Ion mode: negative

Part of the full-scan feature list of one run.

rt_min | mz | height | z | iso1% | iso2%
1.89 | 180.068 | 3.3e1 | - | - | -
1.89 | 620.019 | 1.8e1 | - | - | -
1.89 | 150.040 | 1.3e1 | - | - | -
1.89 | 791.238 | 9.1e0 | - | - | -
1.89 | 545.165 | 8.4e0 | - | - | -
1.89 | 662.060 | 8.1e0 | - | - | -
1.90 | 1339.425 | 3.8e1 | - | - | -
1.90 | 341.114 | 1.6e1 | - | - | -
1.92 | 566.061 | 1.1e1 | - | - | -
1.92 | 100.042 | 1.0e1 | - | - | -
1.92 | 161.898 | 4.1e0 | - | - | -
1.93 | 307.086 | 6.1e0 | - | - | -
1.94 | 183.018 | 1.5e1 | - | - | -
1.94 | 102.952 | 1.2e1 | - | - | -
1.95 | 740.248 | 9.1e0 | - | - | -
1.95 | 162.984 | 8.1e0 | - | - | -
1.96 | 178.055 | 1.5e1 | - | - | -
1.96 | 447.218 | 1.3e1 | - | - | -
1.96 | 100.937 | 5.1e0 | - | - | -
1.97 | 360.026 | 3.2e1 | - | - | -
1.97 | 341.120 | 2.2e1 | - | - | -
1.97 | 565.050 | 2.0e1 | - | - | -
1.97 | 158.939 | 4.1e0 | - | - | -
1.97 | 114.949 | 3.0e0 | - | - | -
1.98 | 130.088 | 1.5e1 | - | - | -
2.00 | 664.089 | 2.7e1 | - | - | -
2.00 | 1007.811 | 1.0e1 | - | - | -
2.00 | 179.053 | 6.4e0 | - | - | -
2.01 | 1547.521 | 1.1e1 | - | - | -
2.02 | 1008.317 | 1.5e1 | - | - | -
2.02 | 835.270 | 7.2e0 | - | - | -
2.02 | 131.087 | 6.1e0 | - | - | -
2.04 | 114.057 | 1.7e1 | - | - | -
2.04 | 134.986 | 4.1e0 | - | - | -
2.05 | 1161.346 | 1.2e1 | - | - | -
2.05 | 1233.904 | 4.1e0 | - | - | -
2.05 | 1385.443 | 1.8e1 | - | - | -
2.05 | 1160.385 | 1.5e1 | - | - | -
2.05 | 1313.425 | 1.3e1 | - | - | -
2.05 | 613.147 | 1.3e1 | - | - | -
2.05 | 1191.408 | 1.1e1 | - | - | -
2.07 | 161.050 | 2.7e1 | - | - | -
2.07 | 130.088 | 2.4e1 | - | - | -
2.08 | 1079.338 | 2.1e1 | - | - | -
2.08 | 620.042 | 1.3e1 | - | - | -
2.08 | 1466.464 | 1.1e1 | 1 | 118 | -
2.10 | 1323.448 | 1.4e1 | - | - | -
2.10 | 1853.561 | 7.1e0 | - | - | -
2.11 | 1773.553 | 1.6e1 | - | - | -
2.11 | 1232.870 | 1.7e1 | - | - | -
2.11 | 102.950 | 1.6e1 | - | - | -
2.12 | 1386.415 | 1.9e1 | - | - | -
2.12 | 206.978 | 1.1e1 | - | - | -
2.12 | 1691.548 | 9.1e0 | - | - | -
2.14 | 113.027 | 1.3e1 | - | - | -
2.15 | 1255.355 | 7.1e0 | - | - | -
2.16 | 1538.997 | 1.2e1 | - | - | -
2.16 | 1466.435 | 6.4e0 | - | - | -
2.16 | 162.982 | 5.1e0 | - | - | -
2.18 | 229.033 | 6.1e0 | - | - | -
2.19 | 1692.516 | 8.1e0 | - | - | -
2.19 | 178.978 | 6.5e0 | - | - | -
2.20 | 183.020 | 1.5e1 | - | - | -
2.20 | 102.951 | 1.2e1 | - | - | -
2.22 | 521.184 | 3.7e1 | - | - | -
2.22 | 620.017 | 1.0e1 | - | - | -
2.22 | 102.948 | 1.2e1 | - | - | -
2.22 | 162.991 | 7.1e0 | - | - | -
2.23 | 1014.830 | 6.1e0 | - | - | -
2.24 | 103.924 | 1.1e1 | - | - | -
2.28 | 665.062 | 8.1e0 | - | - | -
2.29 | 178.984 | 8.1e0 | - | - | -
2.29 | 1014.316 | 6.1e0 | - | - | -
2.29 | 1256.373 | 5.1e0 | - | - | -
2.31 | 470.969 | 3.4e1 | - | - | -
2.31 | 116.929 | 1.8e1 | - | - | -
2.31 | 613.158 | 1.1e1 | - | - | -
2.31 | 1562.525 | 5.1e0 | - | - | -
2.31 | 112.988 | 3.1e0 | - | - | -
2.32 | 162.989 | 5.1e0 | - | - | -
2.33 | 103.923 | 9.0e0 | - | - | -
2.34 | 161.047 | 1.9e1 | - | - | -
2.35 | 144.048 | 1.6e1 | - | - | -
2.35 | 565.049 | 8.8e0 | - | - | -
2.38 | 306.084 | 9.1e0 | - | - | -
2.40 | 183.016 | 1.2e1 | - | - | -
2.42 | 509.057 | 2.1e1 | - | - | -
2.42 | 183.021 | 1.5e1 | - | - | -
2.43 | 142.944 | 2.9e1 | - | - | -
2.44 | 574.055 | 1.2e1 | - | - | -
2.44 | 1009.312 | 8.4e0 | - | - | -
2.46 | 101.025 | 2.6e1 | - | - | -
2.46 | 404.078 | 2.5e1 | - | - | -
2.46 | 113.026 | 1.6e1 | - | - | -
2.47 | 356.990 | 2.4e1 | - | - | -
2.48 | 388.015 | 2.3e1 | - | - | -
2.49 | 118.992 | 6.1e0 | - | - | -
2.49 | 132.875 | 6.1e0 | - | - | -
2.49 | 1174.368 | 3.0e0 | - | - | -
2.52 | 206.977 | 1.1e1 | - | - | -
2.55 | 529.943 | 5.1e0 | - | - | -
2.55 | 173.869 | 4.1e0 | - | - | -
2.55 | 274.992 | 3.0e0 | - | - | -
2.56 | 341.101 | 2.9e1 | - | - | -
2.56 | 147.049 | 2.8e1 | - | - | -
2.56 | 156.894 | 6.1e0 | - | - | -
2.56 | 118.997 | 3.0e0 | - | - | -
2.57 | 176.037 | 3.7e1 | - | - | -
2.57 | 122.028 | 3.7e1 | - | - | -
2.57 | 103.058 | 1.2e1 | - | - | -
2.57 | 112.992 | 4.1e0 | - | - | -
2.58 | 339.094 | 3.0e1 | - | - | -
2.59 | 185.042 | 3.0e0 | - | - | -
2.60 | 692.263 | 3.0e0 | - | - | -
2.60 | 507.050 | 1.0e1 | - | - | -
2.60 | 134.989 | 7.1e0 | - | - | -
2.61 | 565.056 | 1.4e1 | - | - | -
2.63 | 161.045 | 1.2e1 | - | - | -
2.64 | 114.057 | 1.7e1 | - | - | -
2.64 | 103.923 | 1.6e1 | - | - | -
2.64 | 146.939 | 1.0e1 | - | - | -
2.65 | 156.069 | 1.8e1 | - | - | -
2.66 | 152.901 | 9.1e0 | - | - | -
2.68 | 183.020 | 1.3e1 | - | - | -
2.68 | 173.873 | 5.1e0 | - | - | -
2.69 | 203.018 | 7.1e0 | - | - | -
2.71 | 112.988 | 5.1e0 | - | - | -
2.72 | 102.953 | 1.3e1 | - | - | -
2.72 | 173.875 | 5.1e0 | - | - | -
2.72 | 145.934 | 4.1e0 | - | - | -
2.73 | 134.991 | 1.0e1 | - | - | -
2.73 | 1139.427 | 4.1e0 | - | - | -
2.75 | 478.026 | 5.1e0 | - | - | -
2.77 | 565.046 | 9.1e0 | - | - | -
2.77 | 121.035 | 4.1e0 | - | - | -
2.77 | 239.972 | 5.1e0 | - | - | -
2.80 | 159.892 | 6.1e0 | - | - | -
2.81 | 164.896 | 3.0e0 | - | - | -
2.82 | 103.924 | 9.1e0 | - | - | -
2.82 | 371.093 | 5.1e0 | - | - | -
2.82 | 347.065 | 2.1e1 | - | - | -
2.82 | 134.987 | 7.5e0 | - | - | -
2.84 | 358.032 | 2.2e1 | - | - | -
2.84 | 116.930 | 2.1e1 | - | - | -
2.84 | 152.901 | 1.1e1 | - | - | -
2.85 | 406.016 | 1.2e1 | - | - | -
2.87 | 146.943 | 1.1e1 | - | - | -
2.87 | 113.027 | 4.6e0 | - | - | -
2.89 | 446.086 | 3.2e1 | - | - | -
2.90 | 206.975 | 1.4e1 | - | - | -
2.91 | 223.066 | 1.4e1 | - | - | -
2.91 | 178.976 | 6.8e0 | - | - | -
2.92 | 593.171 | 3.2e1 | - | - | -
2.93 | 102.951 | 1.8e1 | - | - | -
2.93 | 229.028 | 6.1e0 | - | - | -
2.93 | 1092.286 | 2.0e0 | - | - | -
2.93 | 101.941 | 4.1e0 | - | - | -
2.95 | 338.097 | 8.9e0 | - | - | -
2.96 | 146.890 | 4.1e0 | - | - | -
2.98 | 186.993 | 3.0e0 | - | - | -
2.99 | 134.872 | 4.1e0 | - | - | -
3.00 | 118.992 | 5.1e0 | - | - | -
3.01 | 102.953 | 1.8e1 | - | - | -
3.01 | 103.924 | 9.8e0 | - | - | -
3.01 | 117.934 | 9.5e0 | - | - | -
3.03 | 489.217 | 2.0e0 | - | - | -
3.04 | 379.785 | 2.0e0 | - | - | -
3.04 | 114.953 | 2.0e0 | - | - | -
3.06 | 146.941 | 1.4e1 | - | - | -
3.06 | 848.318 | 5.1e0 | - | - | -
3.06 | 162.913 | 5.1e0 | - | - | -
3.06 | 464.185 | 4.1e0 | - | - | -
3.08 | 565.060 | 1.2e1 | - | - | -
3.08 | 118.999 | 1.1e1 | - | - | -
3.08 | 101.942 | 9.1e0 | - | - | -
3.08 | 112.985 | 5.1e0 | - | - | -
3.08 | 115.931 | 4.1e0 | - | - | -
3.10 | 102.953 | 1.6e1 | - | - | -
3.10 | 162.983 | 9.2e0 | - | - | -
3.10 | 190.936 | 5.1e0 | - | - | -
3.10 | 121.037 | 4.1e0 | - | - | -
3.10 | 585.065 | 3.0e0 | - | - | -
3.11 | 118.934 | 5.1e0 | - | - | -
3.11 | 897.260 | 2.0e0 | - | - | -
3.12 | 316.871 | 3.0e0 | - | - | -
3.13 | 150.922 | 3.0e0 | - | - | -
3.15 | 358.039 | 1.1e1 | - | - | -
3.15 | 105.932 | 3.0e0 | - | - | -
3.15 | 172.865 | 2.0e0 | - | - | -
3.16 | 134.869 | 8.1e0 | - | - | -
3.17 | 118.997 | 5.1e0 | - | - | -
3.17 | 115.926 | 4.1e0 | - | - | -
3.17 | 147.892 | 2.0e0 | - | - | -
3.18 | 102.947 | 1.6e1 | - | - | -
3.20 | 401.033 | 1.7e1 | - | - | -
3.21 | 109.031 | 2.8e1 | - | - | -
3.21 | 411.908 | 1.2e1 | - | - | -
3.22 | 117.055 | 1.3e1 | - | - | -
3.25 | 162.992 | 6.1e0 | - | - | -
3.26 | 193.054 | 3.7e1 | - | - | -
3.26 | 116.930 | 2.6e1 | - | - | -
3.26 | 514.155 | 2.4e1 | - | - | -
3.26 | 134.993 | 1.0e1 | - | - | -
3.26 | 115.918 | 6.1e0 | - | - | -
3.29 | 183.021 | 1.9e1 | - | - | -
3.29 | 146.951 | 1.1e1 | - | - | -
3.30 | 206.979 | 1.8e1 | - | - | -
3.30 | 103.924 | 1.3e1 | - | - | -
3.31 | 784.173 | 2.8e1 | - | - | -
3.31 | 769.219 | 5.1e0 | - | - | -
3.31 | 285.067 | 3.0e1 | - | - | -
3.31 | 1091.290 | 1.2e1 | - | - | -
3.32 | 102.948 | 1.5e1 | - | - | -
3.34 | 784.152 | 3.3e1 | - | - | -
3.34 | 448.047 | 1.2e1 | - | - | -
3.34 | 162.989 | 1.1e1 | - | - | -
3.36 | 134.868 | 4.7e0 | - | - | -
3.37 | 162.896 | 7.0e0 | - | - | -
3.37 | 510.080 | 1.1e1 | - | - | -
3.39 | 371.108 | 3.4e1 | - | - | -
3.39 | 593.024 | 2.9e1 | - | - | -
3.40 | 574.065 | 2.4e1 | - | - | -
3.40 | 935.073 | 2.2e1 | - | - | -
3.41 | 345.915 | 3.5e1 | - | - | -
3.41 | 152.899 | 2.6e1 | - | - | -
3.41 | 975.067 | 1.4e1 | - | - | -
3.41 | 194.935 | 1.3e1 | - | - | -
3.41 | 511.037 | 1.2e1 | - | - | -
3.42 | 597.944 | 3.8e1 | - | - | -
3.42 | 898.124 | 2.8e1 | - | - | -
3.42 | 247.839 | 1.7e1 | - | - | -
3.42 | 445.721 | 6.1e0 | - | - | -
3.43 | 482.064 | 1.3e1 | - | - | -
3.44 | 769.203 | 3.7e1 | - | - | -
3.44 | 784.154 | 3.6e1 | - | - | -
3.44 | 536.003 | 2.8e1 | - | - | -
3.46 | 485.052 | 1.3e1 | - | - | -
3.46 | 1056.878 | 1.0e1 | - | - | -
3.47 | 358.029 | 9.1e0 | - | - | -
3.48 | 295.086 | 1.4e1 | - | - | -
3.48 | 551.173 | 1.4e1 | - | - | -
3.48 | 218.878 | 7.1e0 | - | - | -
3.48 | 118.992 | 5.0e0 | - | - | -
3.48 | 568.970 | 4.1e0 | - | - | -
3.49 | 183.019 | 1.6e1 | - | - | -
3.50 | 489.176 | 1.1e1 | - | - | -
3.51 | 235.930 | 3.0e0 | - | - | -
3.52 | 270.870 | 4.1e0 | - | - | -
3.53 | 636.157 | 1.3e1 | - | - | -
3.53 | 102.947 | 1.6e1 | - | - | -
3.53 | 173.874 | 7.1e0 | - | - | -
3.53 | 112.988 | 6.1e0 | - | - | -
3.54 | 183.016 | 2.1e1 | - | - | -
3.54 | 162.988 | 1.3e1 | - | - | -
3.56 | 293.124 | 1.5e1 | - | - | -
3.56 | 146.939 | 8.1e0 | - | - | -
3.57 | 103.924 | 1.1e1 | - | - | -
3.58 | 134.868 | 6.1e0 | - | - | -
3.59 | 496.063 | 3.7e1 | - | - | -
3.60 | 448.066 | 1.9e1 | - | - | -
3.60 | 388.086 | 7.1e0 | - | - | -
3.61 | 102.951 | 1.6e1 | - | - | -
3.64 | 134.987 | 8.5e0 | - | - | -
3.64 | 565.049 | 7.1e0 | - | - | -
3.66 | 152.900 | 6.8e0 | - | - | -
3.67 | 729.271 | 1.0e1 | - | - | -
3.70 | 1697.099 | 1.0e1 | - | - | -
3.70 | 115.921 | 8.6e0 | - | - | -
3.70 | 531.047 | 7.1e0 | - | - | -
3.72 | 146.939 | 8.1e0 | - | - | -
3.73 | 451.045 | 1.3e1 | - | - | -
3.74 | 784.170 | 2.6e1 | - | - | -
3.74 | 501.123 | 2.3e1 | - | - | -
3.74 | 892.066 | 9.1e0 | - | - | -
3.75 | 841.148 | 3.8e1 | - | - | -
3.75 | 843.145 | 1.6e1 | - | - | -
3.75 | 134.988 | 8.1e0 | - | - | -
3.75 | 1134.310 | 3.7e1 | - | - | -
3.75 | 807.201 | 3.3e1 | - | - | -
3.75 | 763.170 | 2.8e1 | - | - | -
3.75 | 138.015 | 4.1e0 | - | - | -
3.76 | 161.048 | 2.8e1 | - | - | -
3.76 | 743.193 | 1.7e1 | - | - | -
3.76 | 101.026 | 1.7e1 | - | - | -
3.76 | 785.137 | 9.1e0 | - | - | -
3.79 | 103.924 | 1.2e1 | - | - | -
3.79 | 218.872 | 7.1e0 | - | - | -
3.79 | 1704.084 | 6.1e0 | - | - | -
3.82 | 389.136 | 3.1e1 | - | - | -
3.83 | 511.994 | 3.0e1 | - | - | -
3.83 | 149.027 | 1.2e1 | - | - | -
3.84 | 417.110 | 3.4e1 | - | - | -
3.84 | 605.147 | 2.4e1 | - | - | -
3.84 | 865.173 | 1.4e1 | - | - | -
3.84 | 505.073 | 9.1e0 | - | - | -
3.84 | 178.844 | 8.1e0 | - | - | -
3.85 | 796.204 | 3.5e1 | - | - | -
3.85 | 433.108 | 2.5e1 | - | - | -
3.85 | 193.053 | 2.2e1 | - | - | -
3.85 | 896.140 | 2.0e1 | - | - | -
3.85 | 161.046 | 1.3e1 | - | - | -
3.85 | 448.096 | 1.1e1 | - | - | -
3.86 | 509.994 | 2.5e1 | - | - | -
3.86 | 520.021 | 2.3e1 | - | - | -
3.86 | 887.159 | 1.7e1 | - | - | -
3.92 | 547.033 | 3.2e1 | - | - | -
3.92 | 944.144 | 1.5e1 | - | - | -
3.92 | 515.030 | 2.4e1 | - | - | -
3.92 | 512.064 | 2.3e1 | - | - | -
3.92 | 541.058 | 1.5e1 | - | - | -
3.93 | 712.130 | 2.9e1 | - | - | -
3.93 | 532.997 | 2.4e1 | - | - | -
3.94 | 495.058 | 2.8e1 | - | - | -
3.95 | 1031.264 | 2.1e1 | - | - | -
3.95 | 693.090 | 1.1e1 | - | - | -
3.96 | 650.105 | 3.6e1 | - | - | -
3.96 | 115.922 | 7.1e0 | - | - | -
3.97 | 537.009 | 3.3e1 | - | - | -
3.97 | 784.156 | 1.5e1 | - | - | -
3.97 | 920.132 | 9.9e0 | - | - | -
3.97 | 593.146 | 2.2e1 | - | - | -
3.98 | 583.958 | 1.7e1 | - | - | -
3.98 | 538.982 | 1.1e1 | - | - | -
3.99 | 770.217 | 3.1e1 | - | - | -
3.99 | 536.000 | 2.8e1 | - | - | -
3.99 | 517.195 | 1.6e1 | - | - | -
3.99 | 121.028 | 1.5e1 | - | - | -
3.99 | 711.066 | 7.0e0 | - | - | -
4.00 | 191.036 | 2.9e1 | - | - | -
4.00 | 511.985 | 2.8e1 | - | - | -
4.00 | 465.043 | 1.0e1 | - | - | -
4.00 | 945.114 | 6.3e0 | - | - | -
4.01 | 734.154 | 2.5e1 | - | - | -
4.01 | 717.259 | 1.9e1 | - | - | -
4.02 | 842.334 | 1.6e1 | - | - | -
4.02 | 113.024 | 1.0e1 | - | - | -
4.02 | 594.160 | 3.7e0 | - | - | -
4.03 | 532.129 | 2.1e1 | - | - | -
4.03 | 514.024 | 1.3e1 | - | - | -
4.03 | 117.932 | 6.9e0 | - | - | -
4.04 | 812.301 | 8.1e0 | - | - | -
4.05 | 747.246 | 2.4e1 | - | - | -
4.06 | 100.931 | 6.1e0 | - | - | -
4.07 | 117.935 | 5.1e0 | - | - | -
4.08 | 218.872 | 5.8e0 | - | - | -
4.08 | 960.373 | 4.1e0 | - | - | -
4.09 | 585.203 | 1.2e1 | - | - | -
4.11 | 747.256 | 2.7e1 | - | - | -
4.12 | 206.978 | 1.4e1 | - | - | -
4.12 | 118.992 | 6.1e0 | - | - | -
4.12 | 161.049 | 5.6e0 | - | - | -
4.12 | 576.153 | 5.1e0 | - | - | -
4.13 | 624.180 | 5.4e0 | - | - | -
4.15 | 146.938 | 9.0e0 | - | - | -
4.15 | 173.872 | 7.1e0 | - | - | -
4.16 | 103.920 | 8.2e0 | - | - | -
4.16 | 633.270 | 7.1e0 | - | - | -
4.16 | 115.920 | 6.6e0 | - | - | -
4.17 | 567.631 | 7.1e0 | - | - | -
4.18 | 756.219 | 3.4e1 | - | - | -
4.18 | 447.072 | 1.3e1 | - | - | -
4.19 | 117.927 | 8.5e0 | - | - | -
4.19 | 604.113 | 1.0e1 | - | - | -
4.20 | 164.047 | 2.0e1 | - | - | -
4.20 | 115.002 | 1.8e1 | - | - | -
4.20 | 206.973 | 9.1e0 | - | - | -
4.21 | 507.179 | 1.9e1 | - | - | -
4.21 | 152.052 | 1.3e1 | - | - | -
4.23 | 112.987 | 7.1e0 | - | - | -
4.23 | 546.126 | 6.1e0 | - | - | -
4.24 | 747.250 | 2.4e1 | - | - | -
4.24 | 552.194 | 1.4e1 | - | - | -
4.25 | 771.242 | 3.5e1 | - | - | -
4.25 | 134.991 | 1.1e1 | - | - | -
4.25 | 103.927 | 8.6e0 | - | - | -
4.25 | 709.110 | 2.9e1 | - | - | -
4.25 | 663.210 | 1.6e1 | - | - | -
4.25 | 481.047 | 1.4e1 | - | - | -
4.25 | 723.105 | 1.1e1 | - | - | -
4.25 | 596.400 | 8.4e0 | - | - | -
4.26 | 597.175 | 2.6e1 | - | - | -
4.26 | 777.276 | 2.6e1 | - | - | -
4.26 | 681.135 | 1.8e1 | - | - | -
4.26 | 595.508 | 7.8e0 | - | - | -
4.27 | 183.018 | 1.3e1 | - | - | -
4.27 | 742.062 | 9.1e0 | - | - | -
4.28 | 467.023 | 3.5e1 | - | - | -
4.28 | 161.046 | 3.2e1 | - | - | -
4.28 | 725.217 | 9.7e0 | - | - | -
4.29 | 391.080 | 2.7e1 | - | - | -
4.30 | 113.023 | 2.7e1 | - | - | -
4.30 | 173.871 | 6.1e0 | - | - | -
4.31 | 431.203 | 1.5e1 | - | - | -
4.33 | 267.095 | 1.5e1 | - | - | -
4.34 | 535.198 | 1.9e1 | - | - | -
4.34 | 115.923 | 7.4e0 | - | - | -
4.36 | 777.281 | 2.5e1 | - | - | -
4.36 | 740.223 | 1.5e1 | - | - | -
4.36 | 778.265 | 1.4e1 | - | - | -
4.36 | 779.281 | 1.0e1 | - | - | -
